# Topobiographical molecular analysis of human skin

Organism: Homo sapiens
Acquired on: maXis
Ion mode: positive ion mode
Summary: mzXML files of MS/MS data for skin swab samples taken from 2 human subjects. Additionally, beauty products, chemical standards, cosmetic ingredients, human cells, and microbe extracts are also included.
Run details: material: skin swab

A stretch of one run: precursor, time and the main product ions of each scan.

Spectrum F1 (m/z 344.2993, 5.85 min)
[88.0756, 4] [99.0418, 3] [104.9199, 3] [105.0322, 24] [106.0313, 10] [106.0855, 7] [109.0967, 3] [119.0859, 4] [125.1270, 4] [149.1280, 4] [157.0831, 4] [163.0739, 100] [164.0776, 14] [207.1438, 3] [223.1658, 4] [240.2311, 3] [251.1910, 3] [252.1119, 4] [283.2598, 16] [284.2573, 5] [285.2636, 2] [301.1387, 3] [305.1293, 3] [310.2523, 3] [317.1328, 3] [320.1316, 4] [326.1464, 4] [342.3529, 2]

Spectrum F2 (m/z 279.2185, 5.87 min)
[95.0840, 88] [97.1019, 24] [109.0991, 56] [110.1057, 43] [111.0826, 17] [115.0769, 16] [121.0970, 17] [122.1009, 17] [123.1160, 63] [131.0847, 33] [133.1000, 56] [135.0794, 17] [137.1316, 100] [147.1133, 49] [149.0227, 26] [149.0967, 16] [149.1277, 42] [151.1477, 21] [159.1145, 38] [161.1279, 19] [164.0637, 16] [164.1529, 17] [173.1272, 44] [177.1235, 18] [177.1733, 16] [181.1201, 19] [187.1451, 35] [195.1361, 56] [219.2066, 17] [223.1661, 63] [228.0422, 17] [237.1105, 16] [237.1861, 31] [256.0479, 20] [261.2225, 22] [277.2138, 74]

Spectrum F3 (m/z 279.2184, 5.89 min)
[91.0526, 18] [95.0845, 57] [108.0857, 11] [109.0983, 37] [111.0826, 11] [122.1076, 12] [123.1152, 61] [127.0733, 20] [128.0798, 12] [135.0829, 11] [135.1152, 22] [137.1299, 100] [147.1151, 19] [149.0213, 15] [149.0965, 15] [149.1327, 17] [151.1473, 20] [159.1115, 11] [161.1326, 15] [163.1117, 28] [164.1156, 11] [167.1082, 17] [173.1319, 14] [174.1326, 13] [177.1258, 15] [180.8521, 11] [181.1193, 15] [187.1433, 16] [191.1452, 15] [195.1401, 22] [205.1594, 15] [209.1499, 19] [223.1692, 14] [237.1853, 23] [261.2193, 23] [262.2231, 13]

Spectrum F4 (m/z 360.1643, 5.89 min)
[105.0324, 27] [106.0362, 3] [163.0742, 100] [164.0765, 10]

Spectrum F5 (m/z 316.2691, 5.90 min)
[95.0874, 3] [105.0313, 12] [106.0848, 100] [107.0465, 5] [107.0901, 4] [108.0940, 5] [122.0988, 5] [147.1029, 4] [149.0584, 56] [150.0614, 8] [151.1476, 3] [153.0896, 3] [163.0749, 3] [167.0663, 3] [168.0219, 3] [171.0974, 4] [177.0905, 6] [179.1344, 5] [181.0554, 4] [181.1196, 4] [185.0796, 4] [191.0146, 3] [196.1402, 4] [205.1515, 4] [255.2292, 23] [255.3200, 3] [256.2315, 9] [257.2392, 3] [277.0780, 4] [279.2314, 5] [280.2341, 4] [298.2722, 14] [299.2764, 3] [301.2104, 6] [314.2364, 7] [314.2811, 5]

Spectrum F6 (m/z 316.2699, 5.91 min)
[88.0738, 4] [95.0847, 9] [105.0325, 11] [106.0357, 8] [106.0854, 100] [107.0829, 4] [128.0641, 4] [147.1174, 6] [149.0580, 78] [150.0610, 13] [175.0258, 4] [209.0110, 4] [243.1583, 4] [253.0157, 5] [255.0438, 4] [255.2296, 27] [256.2342, 14] [261.1057, 5] [276.9556, 4] [283.1539, 4] [295.0252, 4] [295.1345, 4] [298.2793, 7] [314.2491, 6] [314.3272, 3] [314.3533, 5]

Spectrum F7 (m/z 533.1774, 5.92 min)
[105.0316, 14] [163.0732, 13] [164.0766, 4] [197.0112, 3] [301.1111, 2] [323.0554, 2] [359.0731, 3] [362.1266, 100] [363.1301, 11] [364.1189, 3] [382.1048, 2] [399.1106, 5] [503.1352, 28] [504.1417, 5] [507.1345, 2] [531.3723, 2]

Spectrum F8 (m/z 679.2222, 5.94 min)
[133.0892, 2] [146.0847, 2] [163.0720, 7] [165.0739, 2] [178.9775, 2] [193.1612, 2] [214.0945, 2] [216.1737, 2] [258.8041, 3] [261.0992, 2] [264.1924, 2] [337.1038, 70] [338.1055, 30] [339.1056, 3] [340.0997, 3] [353.2014, 3] [362.7937, 3] [365.1344, 100] [366.1380, 26] [367.1377, 5] [369.1478, 3] [381.1245, 2] [387.2465, 2] [407.1959, 3] [419.2594, 2] [425.7612, 2] [465.2350, 2] [471.3553, 2] [491.3337, 3] [558.7257, 2] [562.3441, 2] [624.4436, 3] [643.4428, 3] [646.3611, 2] [676.3669, 3]

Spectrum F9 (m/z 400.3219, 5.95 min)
[97.0634, 46] [107.0815, 100] [109.9603, 40] [126.0896, 48] [144.1018, 50] [150.0887, 46] [163.0708, 35] [164.0792, 42] [214.1644, 40] [239.2401, 40] [245.9347, 48] [261.1185, 40] [277.1409, 44] [283.1306, 42] [283.2610, 75] [285.1615, 42] [296.2964, 52] [297.2966, 31] [310.2981, 42] [314.2118, 46] [323.1591, 40] [326.1287, 54] [341.2636, 77] [342.2759, 40] [345.0956, 42] [346.2488, 40] [356.9966, 50] [357.1385, 35] [357.2747, 40] [379.3373, 46] [381.1633, 52] [383.3284, 40] [384.3442, 40] [397.2913, 44]

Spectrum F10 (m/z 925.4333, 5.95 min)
[187.1083, 5] [201.1673, 5] [221.0947, 5] [223.0707, 5] [232.9260, 8] [246.9217, 6] [250.9135, 8] [254.9644, 5] [288.1708, 5] [290.1282, 5] [299.0685, 5] [299.9253, 8] [317.9354, 6] [320.9327, 5] [321.9328, 6] [329.9926, 5] [342.9077, 7] [357.1319, 5] [369.9135, 5] [393.1964, 5] [413.3006, 5] [433.9417, 6] [493.2615, 5] [565.9606, 7] [566.9377, 8] [593.3889, 5] [657.9759, 5] [677.9744, 12] [755.2966, 5] [789.9958, 12] [853.4173, 10] [871.4249, 5] [873.4174, 6] [887.4329, 6] [922.0114, 100] [923.0158, 44]

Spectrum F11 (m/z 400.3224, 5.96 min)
[105.0320, 66] [123.0828, 43] [135.0039, 59] [163.0737, 100] [192.0740, 73] [200.0521, 52] [201.9802, 43] [227.1276, 57] [229.1516, 48] [233.1809, 43] [241.1319, 48] [243.1180, 59] [251.1250, 43] [267.1933, 57] [287.1490, 50] [289.2180, 43] [295.1960, 55] [296.2892, 84] [299.1648, 43] [301.1751, 48] [310.1125, 57] [314.3704, 45] [320.1283, 41] [323.0518, 43] [327.1995, 45] [337.1320, 73] [341.2710, 39] [342.2690, 50] [355.1458, 77] [357.1356, 52] [358.1771, 59] [360.1497, 32] [362.1010, 48] [373.1589, 48] [397.2412, 55]

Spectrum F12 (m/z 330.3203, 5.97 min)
[97.1065, 3] [105.0323, 27] [109.1008, 3] [120.0599, 4] [123.1136, 4] [127.0761, 5] [146.0991, 3] [149.0583, 100] [150.0613, 7] [155.0936, 3] [169.9966, 4] [179.1078, 3] [207.2126, 4] [248.2724, 4] [250.0706, 4] [251.2384, 4] [253.2119, 4] [268.1528, 3] [268.2870, 7] [271.2284, 3] [275.2147, 4] [277.2832, 3] [282.3134, 6] [291.1959, 3] [294.3131, 15] [299.1786, 3] [312.3239, 58] [313.0534, 4] [313.2061, 3] [313.3292, 19] [314.3267, 4] [315.1958, 3] [315.3334, 4] [324.1068, 4]
